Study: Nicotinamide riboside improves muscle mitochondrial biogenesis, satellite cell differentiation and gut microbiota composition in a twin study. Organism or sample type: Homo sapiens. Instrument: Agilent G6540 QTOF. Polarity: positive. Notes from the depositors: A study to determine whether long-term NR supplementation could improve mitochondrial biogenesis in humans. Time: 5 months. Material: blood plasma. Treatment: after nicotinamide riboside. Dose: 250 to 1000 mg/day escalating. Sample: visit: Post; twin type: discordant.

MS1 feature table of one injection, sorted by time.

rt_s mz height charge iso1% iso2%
206 780.285 3.8e2 - - -
207 560.485 1.5e3 - - -
207 558.487 1.4e3 - - -
207 634.419 1.2e3 - - -
207 340.686 1.1e3 - - -
207 710.348 1.0e3 - - -
207 482.557 9.1e2 - - -
207 632.419 7.3e2 - - -
207 564.479 6.9e2 - - -
207 244.190 6.6e2 - - -
207 414.619 6.6e2 - - -
207 990.104 5.4e2 - - -
207 226.177 4.9e2 - - -
207 490.548 4.0e2 - - -
207 260.071 3.7e2 - - -
207 190.823 7.0e2 - - -
207 664.462 4.9e2 - - -
207 114.066 4.7e2 - - -
207 243.136 3.8e2 - - -
208 556.489 5.6e2 - - -
208 384.350 4.5e2 - - -
208 225.037 9.5e2 - - -
211 173.092 1.9e3 - - -
211 189.058 9.5e2 - - -
211 71.037 9.3e2 - - -
211 101.060 7.0e2 - - -
211 346.132 4.9e2 - - -
212 122.096 1.2e3 - - -
212 469.390 6.8e2 - - -
212 996.093 6.1e2 - - -
212 618.444 5.4e2 - - -
212 1010.071 5.3e2 - - -
212 694.373 3.7e2 - - -
213 464.191 1.1e3 - - -
213 366.372 9.7e2 - - -
213 276.198 9.0e2 - - -
213 227.177 7.6e2 - - -
213 158.154 5.8e2 - - -
213 838.648 5.2e2 - - -
213 81.988 4.1e2 - - -
213 225.034 1.3e3 1 21 52
213 312.156 1.2e3 - - -
213 276.195 1.2e3 - - -
213 283.007 1.1e3 - - -
213 285.006 1.0e3 - - -
213 547.399 8.8e2 - - -
213 394.649 8.2e2 - - -
213 990.106 7.7e2 - - -
213 497.424 7.5e2 - - -
213 271.972 6.7e2 - - -
213 594.161 6.4e2 - - -
213 297.242 6.4e2 - - -
213 994.092 6.3e2 - - -
213 219.069 5.8e2 - - -
213 435.180 5.7e2 - - -
213 786.200 5.6e2 - - -
213 992.096 5.4e2 - - -
213 308.116 5.0e2 - - -
213 320.965 4.8e2 - - -
213 370.879 4.0e2 - - -
213 453.340 4.0e2 - - -
213 272.229 3.7e2 - - -
214 116.891 1.6e3 - - -
214 376.297 1.3e3 - - -
214 468.581 1.3e3 - - -
214 244.191 1.2e3 - - -
214 408.179 1.1e3 - - -
214 322.713 7.7e2 - - -
214 269.978 7.0e2 - - -
214 542.514 6.0e2 - - -
214 313.153 5.7e2 - - -
214 988.108 4.7e2 - - -
214 672.524 4.6e2 - - -
214 392.651 4.5e2 - - -
214 398.642 4.0e2 - - -
214 275.092 4.0e2 - - -
214 249.077 3.9e2 - - -
214 1012.067 3.9e2 - - -
214 158.067 2.3e3 - - -
214 336.324 1.5e3 1 36 -
214 246.784 9.9e2 - - -
214 675.675 6.6e2 - - -
214 322.961 6.0e2 - - -
214 546.508 5.3e2 - - -
214 1006.076 4.7e2 - - -
214 292.902 4.4e2 - - -
214 354.346 4.0e2 - - -
214 884.491 3.9e2 - - -
214 157.170 3.7e2 - - -
215 337.142 2.3e3 1 26 -
215 571.464 1.0e3 - - -
215 196.023 8.9e2 - - -
215 318.719 8.1e2 - - -
215 396.647 7.8e2 - - -
215 472.575 7.5e2 - - -
215 273.737 5.4e2 - - -
215 334.309 5.3e2 - - -
215 239.081 5.0e2 - - -
215 322.286 4.9e2 - - -
215 768.305 4.4e2 - - -
215 187.071 4.3e2 - - -
215 976.124 4.1e2 - - -
215 435.273 4.0e2 - - -
215 300.202 3.8e2 - - -
215 325.198 3.7e2 - - -
215 759.571 3.6e2 - - -
216 470.578 9.0e2 - - -
216 195.186 5.5e2 - - -
216 544.510 5.4e2 - - -
216 234.221 4.9e2 - - -
216 496.341 8.3e2 - - -
216 676.676 6.4e2 - - -
216 358.089 4.5e2 - - -
216 796.783 4.1e2 - - -
216 356.075 3.7e2 - - -
217 383.384 1.9e3 1 21 -
217 122.081 1.4e3 - - -
217 758.569 7.3e2 - - -
217 266.106 6.6e2 - - -
217 322.282 5.2e2 - - -
217 162.128 4.7e2 - - -
217 798.782 4.4e2 - - -
217 181.169 4.4e2 - - -
217 195.148 4.2e2 - - -
217 454.376 4.0e2 - - -
217 298.047 3.9e2 - - -
217 604.468 3.8e2 - - -
218 136.112 9.5e2 - - -
218 320.716 8.9e2 - - -
218 243.134 7.0e2 - - -
218 385.351 5.6e2 - - -
218 199.130 5.6e2 - - -
218 131.162 5.4e2 - - -
218 381.338 4.8e2 - - -
218 602.469 4.8e2 - - -
218 237.232 4.6e2 - - -
218 377.298 4.5e2 - - -
218 275.034 4.2e2 - - -
218 525.134 4.0e2 - - -
218 528.437 3.8e2 - - -
218 794.784 3.7e2 - - -
218 363.311 6.7e2 - - -
218 288.230 5.7e2 - - -
218 109.076 5.2e2 - - -
218 168.123 4.9e2 - - -
218 346.071 4.7e2 - - -
219 244.787 6.7e2 - - -
219 172.852 6.6e2 - - -
219 305.046 6.5e2 - - -
219 541.450 5.8e2 - - -
219 350.110 5.7e2 - - -
219 111.055 5.0e2 - - -
219 391.339 5.0e2 - - -
219 272.233 6.0e2 - - -
219 365.345 4.7e2 - - -
219 252.207 3.7e2 - - -
220 336.315 1.3e3 - - -
220 375.101 7.8e2 - - -
220 402.099 6.9e2 - - -
220 162.058 6.8e2 - - -
220 309.296 4.4e2 - - -
221 139.123 1.5e3 - - -
221 600.468 1.2e3 - - -
221 212.144 1.1e3 - - -
221 114.065 9.7e2 - - -
221 375.097 8.5e2 - - -
221 227.154 7.0e2 - - -
221 262.252 6.7e2 - - -
221 170.855 6.3e2 - - -
221 815.716 5.4e2 - - -
221 222.113 4.5e2 - - -
221 131.118 1.6e3 - - -
221 227.174 1.3e3 - - -
221 142.099 5.7e2 - - -
221 363.314 4.5e2 - - -
221 708.503 4.0e2 - - -
221 111.091 3.7e2 - - -
221 452.610 3.7e2 - - -
222 273.049 1.3e3 - - -
222 312.154 5.9e2 - - -
222 156.114 4.6e2 - - -
222 428.383 7.4e2 - - -
222 659.513 4.8e2 - - -
222 89.060 4.7e2 - - -
222 334.305 4.4e2 - - -
222 304.060 4.2e2 - - -
223 601.473 6.3e2 - - -
223 688.519 5.2e2 - - -
223 213.140 5.1e2 - - -
224 707.491 7.8e2 - - -
224 746.562 4.4e2 - - -
224 528.430 4.2e2 - - -
224 453.346 3.9e2 - - -
224 469.393 7.7e2 - - -
224 716.551 4.1e2 - - -
224 396.356 3.9e2 - - -
225 380.337 1.7e3 - - -
225 425.367 9.3e2 - - -
225 378.325 6.9e2 - - -
225 484.411 4.3e2 - - -
225 257.225 3.7e2 - - -
225 286.129 2.0e3 - - -
225 664.457 1.0e3 - - -
225 155.117 5.2e2 - - -
225 244.264 4.9e2 - - -
226 322.284 7.2e2 - - -
226 243.208 4.7e2 - - -
226 679.508 4.7e2 - - -
226 406.204 3.9e2 - - -
226 454.376 3.6e2 - - -
227 377.326 1.1e3 - - -
227 708.496 6.1e2 - - -
227 358.093 5.6e2 - - -
227 181.170 4.0e2 - - -
227 147.048 1.7e3 - - -
227 540.447 1.6e3 - - -
227 288.227 7.5e2 - - -
227 202.918 6.5e2 - - -
227 319.283 4.4e2 - - -
227 168.121 4.1e2 - - -
228 229.199 5.5e2 - - -
228 195.150 5.4e2 - - -
228 171.149 4.8e2 - - -
228 223.215 4.2e2 - - -
228 422.303 3.9e2 - - -
229 288.290 1.9e3 1 26 -
229 663.453 1.9e3 - - -
229 226.179 1.1e3 - - -
229 428.337 7.7e2 - - -
229 122.053 6.6e2 - - -
229 337.322 4.6e2 - - -
229 242.221 5.4e2 - - -
229 148.112 4.8e2 - - -
229 347.318 3.9e2 - - -
230 628.500 7.3e2 - - -
230 280.238 5.4e2 - - -
230 309.300 4.5e2 - - -
230 304.741 3.9e2 - - -
230 408.368 2.3e3 - - -
230 512.416 1.9e3 - - -
230 312.326 9.3e2 - - -
230 557.445 7.5e2 - - -
230 363.310 6.3e2 - - -
230 285.299 5.7e2 - - -
230 410.352 3.7e2 - - -
231 206.190 6.0e2 - - -
231 281.089 4.8e2 - - -
232 570.457 2.3e3 - - -
232 283.174 7.3e2 - - -
232 385.352 5.8e2 - - -
232 279.161 4.2e2 - - -
232 175.108 1.5e3 - - -
232 585.474 6.9e2 - - -
232 234.222 5.6e2 - - -
232 107.070 4.5e2 - - -
232 710.206 4.0e2 - - -
233 464.192 1.2e3 - - -
233 351.329 7.3e2 - - -
233 81.987 4.4e2 - - -
233 325.204 3.9e2 - - -
233 365.340 3.9e2 - - -
233 167.154 3.6e2 - - -
233 614.484 1.5e3 - - -
233 658.509 8.2e2 - - -
233 391.342 8.1e2 - - -
233 153.138 5.5e2 - - -
233 312.157 4.6e2 - - -
234 384.347 1.6e3 - - -
234 497.423 7.1e2 - - -
234 195.185 6.1e2 - - -
234 181.134 6.1e2 - - -
234 171.150 5.3e2 - - -
234 440.382 5.0e2 - - -
234 300.204 4.7e2 - - -
235 227.172 1.2e3 - - -
235 257.225 6.0e2 - - -
235 281.091 4.0e2 - - -
235 212.175 3.9e2 - - -
235 96.922 9.6e2 - - -
235 571.461 8.2e2 - - -
235 347.315 6.0e2 - - -
235 538.538 5.8e2 - - -
236 409.371 7.5e2 - - -
236 158.154 6.9e2 - - -
236 498.399 5.1e2 - - -
236 200.127 4.6e2 - - -
236 410.347 3.9e2 - - -
236 308.295 1.7e3 - - -
236 556.442 1.7e3 - - -
236 364.341 1.4e3 - - -
236 584.473 1.0e3 - - -
236 453.399 9.6e2 - - -
236 565.567 6.4e2 - - -
236 131.162 6.1e2 - - -
236 157.171 5.3e2 - - -
236 356.077 4.2e2 - - -
236 708.496 4.1e2 - - -
236 181.169 4.1e2 - - -
236 234.099 3.7e2 - - -
237 496.421 2.1e3 - - -
237 141.066 5.3e2 - - -
237 679.515 4.5e2 - - -
237 195.149 4.3e2 - - -
237 150.127 4.3e2 - - -
237 98.919 4.2e2 - - -
238 644.494 6.7e2 - - -
238 408.332 4.9e2 - - -
238 439.382 1.5e3 - - -
238 272.234 6.1e2 - - -
238 396.361 4.2e2 - - -
239 114.065 7.1e2 - - -
239 672.526 5.1e2 - - -
239 381.345 4.5e2 - - -
239 172.098 4.3e2 - - -
239 133.077 4.3e2 - - -
239 422.346 4.0e2 - - -
240 391.285 1.1e3 1 40 -
240 199.130 9.2e2 - - -
240 266.223 7.9e2 - - -
240 615.488 6.8e2 - - -
240 358.093 5.4e2 - - -
240 337.312 3.9e2 - - -
240 122.081 8.2e2 - - -
240 262.252 7.2e2 - - -
240 372.275 5.3e2 - - -
240 223.216 4.6e2 - - -
240 665.459 4.1e2 - - -
240 318.023 3.7e2 - - -
241 178.086 1.6e3 - - -
241 237.232 5.7e2 - - -
241 333.299 9.9e2 - - -
241 243.134 6.0e2 - - -
241 585.474 4.5e2 - - -
241 153.139 4.4e2 - - -
241 185.164 4.1e2 - - -
241 90.935 3.9e2 - - -
242 513.419 7.3e2 - - -
242 702.536 6.2e2 - - -
243 350.327 2.1e3 - - -
243 527.435 1.6e3 - - -
243 322.286 7.8e2 - - -
243 571.460 8.2e2 - - -
243 199.180 4.8e2 - - -
244 224.128 5.6e2 - - -
244 208.133 5.5e2 - - -
244 204.171 4.7e2 - - -
244 174.126 4.6e2 - - -
244 301.250 3.7e2 - - -
244 257.147 1.2e3 - - -
244 316.321 6.9e2 - - -
244 227.156 5.9e2 - - -
244 237.235 5.2e2 - - -
244 256.178 4.6e2 - - -
244 114.092 3.8e2 - - -
244 309.227 3.7e2 - - -
245 295.212 3.7e2 - - -
246 192.139 2.2e3 - - -
246 139.123 1.5e3 - - -
246 126.110 5.6e2 - - -
246 155.118 4.9e2 - - -
246 243.204 3.7e2 - - -
246 80.948 7.2e2 - - -
247 266.223 7.5e2 - - -
247 143.118 1.1e3 - - -
247 208.171 5.4e2 - - -
247 385.348 4.4e2 - - -
248 242.223 1.0e3 - - -
248 251.185 7.5e2 - - -
248 363.309 6.9e2 - - -
248 300.202 6.0e2 - - -
248 391.344 4.6e2 - - -
248 585.478 4.6e2 - - -
248 185.165 4.4e2 - - -
248 294.253 3.7e2 - - -
249 157.133 7.9e2 - - -
249 347.315 4.2e2 - - -
249 229.199 5.6e2 - - -
249 272.234 5.0e2 - - -
249 280.238 3.9e2 - - -
249 90.935 3.9e2 - - -
250 152.071 1.2e3 - - -
250 226.159 1.2e3 - - -
250 679.511 9.0e2 - - -
250 227.170 9.0e2 - - -
250 146.093 7.0e2 - - -
250 351.330 5.1e2 - - -
250 365.346 4.4e2 - - -
251 237.232 5.5e2 - - -
251 440.383 4.7e2 - - -
251 62.061 6.9e2 - - -
251 282.279 6.4e2 - - -
251 181.132 4.3e2 - - -
251 136.051 3.8e2 - - -
252 175.072 1.3e3 - - -
252 311.314 8.1e2 - - -
252 724.507 5.3e2 - - -
252 538.537 4.1e2 - - -
252 224.174 3.9e2 - - -
252 542.436 3.7e2 - - -
252 105.953 1.1e3 - - -
